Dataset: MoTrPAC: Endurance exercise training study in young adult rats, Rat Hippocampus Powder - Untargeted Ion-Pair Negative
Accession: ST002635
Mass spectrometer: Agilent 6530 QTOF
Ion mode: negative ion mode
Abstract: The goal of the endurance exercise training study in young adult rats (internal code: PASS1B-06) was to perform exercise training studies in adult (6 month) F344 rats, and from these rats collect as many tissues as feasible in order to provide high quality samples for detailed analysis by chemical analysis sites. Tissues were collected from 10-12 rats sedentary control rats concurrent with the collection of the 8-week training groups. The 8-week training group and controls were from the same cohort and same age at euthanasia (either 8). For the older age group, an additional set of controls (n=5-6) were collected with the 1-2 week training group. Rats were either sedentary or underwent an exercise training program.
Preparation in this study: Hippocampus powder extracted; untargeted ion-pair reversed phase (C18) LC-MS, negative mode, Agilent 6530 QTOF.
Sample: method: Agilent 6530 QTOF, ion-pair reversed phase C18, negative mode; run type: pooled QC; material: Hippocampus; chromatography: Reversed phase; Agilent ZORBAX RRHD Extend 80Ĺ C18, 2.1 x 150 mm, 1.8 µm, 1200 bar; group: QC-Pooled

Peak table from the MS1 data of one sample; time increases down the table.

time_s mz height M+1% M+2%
587 862.019 2.3e3 33 -
587 940.002 2.0e3 - -
587 709.115 1.1e3 58 -
587 216.908 9.3e2 - -
588 959.986 4.0e3 - -
588 1057.952 2.2e3 - -
588 638.021 1.8e3 - -
588 1079.935 1.1e3 - -
588 670.045 9.3e2 - -
589 762.085 3.4e3 - -
589 88.989 2.4e3 - -
589 784.064 1.8e3 - -
589 879.979 1.1e3 - -
589 901.962 8.6e2 - -
590 1180.029 3.7e3 44 19
590 1104.044 1.5e3 - -
590 556.906 1.4e3 - -
590 896.900 1.2e3 - -
591 194.928 4.0e3 - -
591 696.143 3.8e3 34 -
591 782.014 3.0e3 - -
591 1138.927 2.0e3 - -
591 863.988 1.7e3 - -
591 1160.913 1.6e3 - -
591 1122.014 1.5e3 - -
591 880.048 1.5e3 - -
591 686.098 1.3e3 - -
591 1026.093 1.3e3 - -
591 535.988 1.2e3 - -
591 804.959 1.2e3 - -
591 820.917 9.8e2 - -
591 1020.981 9.7e2 - -
592 96.961 3.5e3 - -
592 436.957 3.0e3 - -
592 1062.944 2.5e3 - -
592 1025.000 2.0e3 - -
592 706.987 1.9e3 - -
592 545.972 1.4e3 - -
592 807.150 1.2e3 - -
593 720.010 3.5e3 21 -
593 1091.145 3.3e3 46 25
593 537.999 2.7e3 - -
593 973.001 1.9e3 - -
593 686.046 1.6e3 - -
593 1169.095 1.5e3 - -
593 722.949 1.4e3 - -
593 1147.040 1.3e3 - -
594 912.073 2.2e3 49 -
594 951.019 1.7e3 - -
594 771.036 1.4e3 - -
594 1158.923 1.3e3 46 -
594 739.006 1.2e3 - -
594 1156.003 1.2e3 - -
594 648.975 1.1e3 - -
594 691.026 9.3e2 - -
595 905.962 2.5e3 33 -
595 1165.987 1.6e3 - -
595 736.009 1.5e3 - -
595 783.033 1.4e3 - -
595 1143.979 1.3e3 - -
595 787.059 1.2e3 - -
595 1172.005 1.1e3 - -
596 1149.979 3.8e3 36 -
596 681.074 3.4e3 25 -
596 1017.964 3.2e3 - -
596 807.044 3.1e3 26 -
596 996.008 2.5e3 - -
596 1051.949 2.5e3 - -
596 368.999 2.2e3 - -
596 826.038 2.1e3 - -
596 803.970 1.6e3 - -
596 966.003 1.4e3 - -
596 1070.976 1.3e3 - -
596 730.976 1.1e3 - -
596 1062.018 1.0e3 - -
596 1151.038 9.4e2 - -
597 1158.007 2.4e3 62 -
597 794.021 2.3e3 - -
597 869.058 2.1e3 - -
597 867.068 1.6e3 - -
597 1054.980 1.3e3 - -
597 891.014 1.2e3 - -
597 1022.953 1.1e3 - -
597 699.024 1.0e3 - -
598 1088.005 3.5e3 39 -
598 1175.035 3.5e3 43 -
598 809.983 3.5e3 26 -
598 1142.015 3.1e3 45 -
598 1109.986 2.7e3 - -
598 818.010 2.6e3 25 -
598 723.011 1.8e3 - -
598 890.051 1.7e3 - -
598 665.068 1.6e3 - -
598 1032.993 1.2e3 - -
598 530.006 1.1e3 - -
598 1179.993 1.1e3 - -
598 697.182 1.1e3 - -
598 968.086 9.1e2 - -
599 802.015 3.4e3 48 -
599 897.015 3.4e3 42 -
599 769.990 2.5e3 32 -
599 674.990 2.0e3 - -
599 670.962 1.9e3 - -
599 353.006 1.8e3 - -
599 1102.019 1.8e3 - -
599 1111.020 1.8e3 57 -
599 690.985 1.4e3 - -
599 553.001 1.1e3 - -
599 682.957 1.1e3 - -
599 1038.174 8.8e2 - -
600 1197.020 2.4e3 - -
600 1124.006 1.4e3 - -
600 894.063 9.4e2 - -
600 1133.010 9.2e2 - -
601 823.996 1.3e3 - -
601 545.031 1.1e3 - -
601 733.219 1.0e3 - -
601 673.969 8.7e2 - -
601 683.217 8.7e2 - -
602 662.012 2.3e3 - -
602 405.030 2.3e3 - -
603 967.082 1.8e3 - -
603 532.981 1.2e3 - -
603 612.149 1.0e3 - -
604 989.065 1.7e3 58 -
604 626.089 1.3e3 - -
604 634.119 8.9e2 - -
605 684.139 1.3e3 - -
605 627.091 1.3e3 - -
605 957.970 1.0e3 - -
605 635.122 9.6e2 - -
605 621.115 9.4e2 - -
605 197.040 9.2e2 - -
606 938.193 2.1e3 52 -
606 647.015 1.1e3 - -
606 683.166 9.8e2 - -
607 611.144 3.3e3 - -
607 562.035 1.6e3 - -
607 657.057 1.3e3 - -
607 680.121 1.1e3 - -
607 458.085 9.7e2 - -
607 643.043 9.5e2 65 -
607 863.130 8.6e2 - -
608 559.067 2.3e3 43 -
608 1190.530 9.6e2 85 -
609 798.082 1.0e3 - -
609 668.211 8.6e2 - -
610 776.100 2.1e3 - -
610 360.971 1.1e3 - -
610 902.030 1.1e3 - -
610 667.202 1.1e3 - -
610 1106.008 1.1e3 - -
610 613.147 8.8e2 - -
610 572.200 8.6e2 - -
611 338.990 3.9e3 - -
611 1062.945 3.8e3 24 -
611 1127.994 1.3e3 50 -
611 746.179 1.3e3 - -
611 1106.905 1.0e3 - -
611 730.111 9.6e2 - -
611 455.098 8.9e2 - -
611 746.108 8.6e2 - -
612 1018.980 3.7e3 26 -
612 404.131 2.4e3 - -
612 1084.926 2.2e3 - -
612 744.127 2.0e3 - -
612 586.095 1.6e3 - -
612 744.930 1.5e3 - -
612 766.108 1.3e3 - -
612 845.985 1.2e3 - -
612 912.201 1.1e3 - -
613 722.949 3.9e3 21 -
613 1080.184 1.0e3 80 -
613 1124.147 9.9e2 - -
614 1102.165 1.5e3 52 -
614 635.151 9.5e2 - -
614 448.006 9.3e2 - -
614 1051.135 8.5e2 74 -
615 726.172 3.8e3 36 21
615 690.161 3.6e3 46 26
615 762.169 2.7e3 57 43
615 662.078 1.2e3 - -
615 565.147 1.0e3 - -
615 712.144 1.0e3 - -
616 762.084 3.7e3 43 -
616 784.066 2.7e3 27 -
616 806.049 1.8e3 - -
616 59.015 1.3e3 - -
616 845.190 1.0e3 - -
616 929.087 9.1e2 - -
617 582.118 2.1e3 - -
617 871.099 1.9e3 - -
617 867.163 1.8e3 41 -
617 849.115 1.8e3 - -
617 889.144 1.7e3 - -
617 768.218 1.6e3 45 -
617 789.184 1.2e3 - -
617 802.166 1.2e3 - -
617 784.152 1.1e3 - -
617 466.052 1.0e3 - -
617 911.131 9.3e2 - -
617 813.150 9.1e2 - -
618 729.169 1.9e3 - -
618 803.167 1.9e3 - -
618 701.158 1.5e3 70 40
618 718.151 1.2e3 - -
618 801.151 1.2e3 - -
618 663.078 1.1e3 - -
618 759.180 9.5e2 - -
619 669.151 3.7e3 35 -
619 61.989 3.6e3 - -
619 785.159 3.1e3 40 -
619 909.377 2.8e3 38 -
619 768.130 2.7e3 52 -
619 661.074 2.2e3 - -
619 807.142 1.6e3 - -
619 734.160 1.3e3 68 -
619 790.109 1.0e3 - -
619 1041.041 8.6e2 - -
620 732.164 3.5e3 - -
620 733.167 2.8e3 - -
620 507.124 2.4e3 - -
620 811.225 1.7e3 - -
620 754.149 1.2e3 - -
620 698.102 1.0e3 - -
620 817.182 9.4e2 - -
620 808.134 9.1e2 - -
621 748.162 2.8e3 - -
621 723.111 2.7e3 - -
621 875.148 2.3e3 51 53
621 705.147 2.0e3 49 -
621 741.124 1.7e3 - -
621 734.097 1.4e3 - -
621 714.111 1.4e3 51 -
621 612.143 1.2e3 - -
621 688.131 1.2e3 - -
621 707.162 1.0e3 - -
621 495.022 9.6e2 - -
621 888.268 9.3e2 - -
621 890.284 8.6e2 - -
622 637.122 2.5e3 - -
622 733.088 1.6e3 - -
622 717.087 1.4e3 - -
622 1038.183 1.4e3 - -
622 1031.220 1.4e3 - -
622 1096.205 1.2e3 - -
622 1080.192 9.9e2 - -
622 746.104 8.7e2 - -
623 289.068 3.8e3 - -
623 403.010 3.4e3 - -
623 410.043 3.2e3 - -
623 941.210 3.0e3 - -
623 730.114 2.9e3 - -
623 1078.170 2.7e3 58 -
623 752.097 2.6e3 34 -
623 643.081 2.3e3 - -
623 665.064 2.3e3 - -
623 1015.163 1.9e3 - -
623 963.194 1.7e3 - -
623 760.108 1.6e3 - -
623 1043.156 1.4e3 - -
623 548.154 1.4e3 - -
623 1060.168 1.4e3 62 -
623 1100.152 1.2e3 - -
623 725.111 1.2e3 66 -
623 97.450 1.1e3 - -
623 833.199 1.1e3 - -
623 682.179 1.0e3 - -
623 347.109 9.8e2 - -
623 859.184 9.8e2 - -
623 813.165 9.6e2 - -
623 965.207 9.5e2 - -
623 1086.185 9.2e2 - -
623 1071.177 8.9e2 - -
623 812.224 8.8e2 - -
623 70.246 8.5e2 - -
624 993.180 3.8e3 51 19
624 388.062 3.6e3 - -
624 128.036 3.1e3 - -
624 667.106 2.9e3 47 -
624 832.060 2.8e3 38 -
624 650.147 2.8e3 - -
624 1056.190 2.6e3 - -
624 146.046 2.5e3 - -
624 1075.187 2.4e3 56 -
624 991.135 2.1e3 36 -
624 1158.133 2.1e3 - -
624 126.012 1.4e3 - -
624 68.207 1.4e3 - -
624 70.162 1.3e3 - -
624 1180.118 1.3e3 - -
624 687.142 1.2e3 - -
624 68.289 1.1e3 - -
624 771.097 1.1e3 - -
624 976.218 1.0e3 - -
624 665.152 9.9e2 - -
624 998.202 9.2e2 - -
624 97.355 9.1e2 - -
624 969.158 9.0e2 - -
624 550.110 8.7e2 - -
624 784.140 8.6e2 - -
625 96.010 2.8e3 - -
625 95.350 2.7e3 - -
625 949.213 2.6e3 - -
625 95.254 2.5e3 - -
625 673.174 2.4e3 - -
625 727.128 2.4e3 - -
625 95.446 2.4e3 - -
625 69.994 2.4e3 - -
625 661.125 2.3e3 49 -
625 68.495 2.2e3 - -
625 933.247 2.1e3 39 -
625 95.158 2.1e3 - -
625 67.996 2.0e3 - -
625 848.060 1.6e3 - -
625 68.577 1.4e3 - -
625 1138.220 1.4e3 - -
625 95.540 1.3e3 - -
625 723.159 1.3e3 - -
625 1174.131 1.2e3 - -
625 1039.182 1.1e3 - -
625 97.546 1.1e3 - -
625 1160.205 9.3e2 - -
625 128.250 9.1e2 - -
625 95.637 8.8e2 - -
626 68.411 3.1e3 - -
626 812.152 2.6e3 - -
626 695.166 2.4e3 26 -
626 464.100 2.0e3 - -
626 70.078 2.0e3 - -
626 69.910 1.5e3 - -
626 740.113 1.2e3 - -
626 728.120 1.2e3 - -
626 823.152 1.2e3 - -
626 739.112 1.1e3 - -
626 1036.175 1.0e3 - -
626 68.122 1.0e3 - -
628 1114.210 3.8e3 - -
628 1136.190 2.6e3 - -
628 1013.180 2.2e3 - -
628 1116.219 9.4e2 - -
629 1035.162 1.1e3 - -
630 626.145 2.5e3 - -
630 587.096 2.0e3 - -
630 1172.163 1.8e3 83 41
630 693.190 1.4e3 - -
630 671.207 1.0e3 - -
631 595.138 3.6e3 26 23
631 627.147 2.1e3 - -
631 1150.176 1.6e3 - -
631 889.099 1.3e3 50 -
632 991.087 3.7e3 44 -
632 427.138 3.6e3 23 -
632 695.282 3.5e3 29 -
632 830.189 3.5e3 38 -
632 1194.145 2.5e3 39 -
632 782.058 2.3e3 - -
632 1013.062 1.8e3 - -
632 795.260 1.5e3 - -
632 653.236 1.5e3 - -
632 1007.046 1.4e3 - -
632 617.117 1.1e3 - -
633 713.259 3.9e3 54 25
633 61.989 2.4e3 - -
633 876.114 2.0e3 50 -
633 804.040 1.9e3 - -
633 506.027 1.5e3 - -
633 731.073 1.5e3 - -
633 528.055 1.2e3 - -
634 430.112 3.3e3 27 -
634 445.060 2.3e3 - -
634 569.026 2.2e3 - -
634 509.140 1.6e3 - -
634 654.004 1.3e3 - -
634 874.153 1.3e3 - -
634 903.113 1.2e3 - -
634 898.092 1.2e3 - -
634 937.148 1.0e3 - -
634 798.234 9.8e2 - -
634 494.108 9.7e2 - -
635 612.127 1.3e3 - -
635 632.094 1.2e3 - -
635 515.088 1.1e3 - -
635 676.095 8.7e2 - -
636 1108.041 1.1e3 - -
637 218.031 3.3e3 - -
637 686.038 1.9e3 - -
638 622.992 2.3e3 - -
639 909.099 1.2e3 58 -
639 645.013 1.2e3 - -
639 410.146 1.0e3 - -
639 862.114 9.8e2 - -
639 543.966 8.9e2 - -
640 146.966 3.1e3 - -
640 887.117 3.0e3 57 -
640 686.141 1.0e3 - -
641 533.174 2.6e3 31 -
641 558.065 2.4e3 35 -
642 1057.154 1.2e3 54 -
643 544.049 2.3e3 22 -
